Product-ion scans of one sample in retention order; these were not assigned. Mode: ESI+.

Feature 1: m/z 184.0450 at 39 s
[101.007]=100  [82.997]=77  [111.002]=40  [145.007]=36  [102.009]=18  [112.004]=16  [119.021]=13  [85.087]=12  [142.036]=10  [149.070]=10

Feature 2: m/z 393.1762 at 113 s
[136.074]=100  [202.087]=14  [137.077]=13  [230.139]=8  [150.025]=7  [197.127]=7  [210.079]=6  [294.114]=6  [187.145]=6  [264.136]=5

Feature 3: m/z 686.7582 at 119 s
[686.759]=100  [678.251]=16  [677.756]=14  [671.756]=12  [672.256]=10  [657.268]=7  [664.751]=6  [656.236]=6  [665.253]=6  [638.220]=5

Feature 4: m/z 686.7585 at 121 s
[686.759]=100  [678.254]=17  [677.752]=16  [669.245]=16  [664.756]=12  [622.801]=12  [678.745]=10  [679.256]=10  [671.768]=9  [677.261]=8

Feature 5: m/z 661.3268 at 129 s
[661.328]=100  [659.809]=30  [659.312]=13  [653.317]=4  [652.823]=4  [185.129]=3  [652.321]=3  [84.080]=2  [650.804]=2  [651.309]=2

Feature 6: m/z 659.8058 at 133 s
[659.805]=100  [652.320]=10  [114.054]=10  [647.831]=8  [652.821]=8  [638.829]=8  [113.069]=7  [136.076]=6  [658.305]=6  [185.127]=6

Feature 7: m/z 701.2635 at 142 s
[701.266]=100  [692.255]=14  [679.257]=14  [679.756]=11  [685.252]=10  [686.255]=10  [650.263]=9  [685.756]=8  [689.276]=8  [362.051]=7

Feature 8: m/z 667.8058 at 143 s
[667.806]=100  [167.119]=4  [653.807]=4  [641.789]=3  [658.803]=3  [650.285]=3  [658.299]=3  [659.302]=3  [646.292]=3  [646.797]=3

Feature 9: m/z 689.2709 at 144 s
[689.267]=100  [679.765]=16  [680.273]=13  [681.271]=12  [680.760]=12  [673.775]=10  [685.256]=9  [681.762]=9  [671.765]=9  [667.761]=8

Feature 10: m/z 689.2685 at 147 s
[689.269]=100  [667.247]=24  [680.756]=16  [668.255]=16  [674.753]=10  [667.757]=8  [663.249]=7  [594.725]=7  [673.244]=7  [678.818]=7

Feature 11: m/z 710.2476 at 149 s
[710.250]=100  [696.746]=38  [696.244]=31  [695.241]=31  [695.747]=30  [702.242]=28  [674.239]=25  [697.240]=18  [84.079]=17  [701.746]=14

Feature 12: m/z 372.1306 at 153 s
[211.085]=100  [372.131]=46  [210.077]=42  [215.081]=13  [86.094]=12  [212.084]=7  [357.106]=6  [110.071]=6  [166.054]=6  [182.084]=6

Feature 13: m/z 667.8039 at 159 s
[667.807]=100  [659.289]=8  [637.292]=7  [271.132]=6  [608.273]=6  [653.813]=6  [645.802]=5  [636.785]=5  [650.301]=5  [608.764]=5

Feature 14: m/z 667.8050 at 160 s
[667.807]=100  [658.819]=11  [129.103]=9  [658.787]=8  [653.809]=8  [175.108]=8  [162.078]=8  [487.717]=7  [631.798]=7  [549.245]=7

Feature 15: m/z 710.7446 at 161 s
[710.744]=100  [696.241]=40  [695.741]=35  [695.244]=21  [702.239]=21  [701.239]=17  [701.737]=16  [696.744]=16  [697.242]=13  [673.731]=12

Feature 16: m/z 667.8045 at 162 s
[667.806]=100  [654.813]=8  [285.947]=7  [659.298]=6  [636.783]=6  [645.286]=5  [636.299]=5  [658.802]=5  [644.816]=4  [653.823]=4

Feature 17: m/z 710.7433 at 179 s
[710.740]=100  [702.233]=31  [695.739]=31  [696.237]=31  [696.740]=28  [695.247]=26  [701.738]=25  [697.239]=21  [702.737]=21  [674.228]=18

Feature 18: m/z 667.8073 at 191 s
[667.808]=100  [86.095]=8  [645.298]=7  [113.073]=6  [263.084]=6  [659.288]=6  [658.794]=5  [585.778]=5  [521.247]=5  [141.067]=5

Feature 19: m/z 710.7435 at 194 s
[710.744]=100  [695.736]=61  [701.251]=22  [696.724]=21  [701.734]=20  [697.744]=20  [697.243]=19  [674.234]=18  [673.726]=17  [702.238]=17

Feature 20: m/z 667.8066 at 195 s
[667.807]=100  [658.804]=9  [653.826]=9  [644.332]=8  [419.204]=8  [658.314]=7  [666.296]=7  [599.773]=7  [659.295]=7  [659.794]=7

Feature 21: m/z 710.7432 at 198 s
[710.741]=100  [695.735]=72  [695.250]=45  [696.246]=41  [697.238]=38  [702.250]=28  [326.207]=27  [688.720]=25  [701.748]=24  [702.737]=24

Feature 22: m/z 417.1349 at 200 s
[211.085]=100  [207.054]=57  [212.092]=47  [417.136]=27  [98.059]=27  [210.077]=19  [206.049]=16  [213.094]=9  [289.009]=7  [120.080]=6

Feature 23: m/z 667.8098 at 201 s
[667.809]=100  [159.092]=12  [658.315]=12  [658.803]=11  [653.320]=11  [120.080]=10  [659.290]=10  [343.168]=9  [185.132]=9  [646.797]=9

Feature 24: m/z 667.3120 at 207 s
[667.312]=100  [645.794]=14  [543.751]=9  [129.100]=8  [659.794]=8  [185.128]=8  [136.077]=8  [521.232]=7  [658.817]=7  [359.200]=7

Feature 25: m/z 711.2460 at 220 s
[696.238]=100  [711.246]=88  [695.733]=65  [696.740]=49  [695.245]=48  [701.249]=39  [688.734]=38  [703.744]=35  [674.226]=30  [658.709]=27

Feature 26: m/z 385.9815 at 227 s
[223.087]=100  [211.086]=74  [224.088]=19  [384.135]=18  [212.090]=14  [366.124]=13  [367.129]=12  [210.080]=9  [205.133]=9  [103.056]=9

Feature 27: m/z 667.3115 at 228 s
[667.313]=100  [74.059]=27  [654.310]=24  [653.317]=19  [120.081]=19  [215.139]=17  [401.199]=17  [87.100]=17  [608.756]=16  [86.096]=15

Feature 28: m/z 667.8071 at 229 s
[667.811]=100  [658.803]=12  [579.758]=10  [645.783]=8  [627.276]=7  [210.076]=7  [307.206]=7  [658.308]=7  [338.016]=7  [351.172]=6

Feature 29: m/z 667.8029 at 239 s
[667.806]=100  [129.101]=20  [386.743]=11  [638.300]=10  [645.294]=10  [210.076]=9  [110.072]=9  [205.093]=8  [319.195]=8  [645.804]=8

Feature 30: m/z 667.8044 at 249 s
[667.807]=100  [658.318]=15  [129.101]=13  [362.109]=12  [322.165]=11  [531.423]=10  [203.102]=10  [653.808]=9  [558.255]=9  [657.755]=9

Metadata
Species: Pseudomonas aeruginosa
Acquired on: impact
Setting: static 24-well plate, 37 C
Medium: SCFM1 artificial sputum medium
Time: 72 h
Strain: PAO1
Porcine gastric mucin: none
Project: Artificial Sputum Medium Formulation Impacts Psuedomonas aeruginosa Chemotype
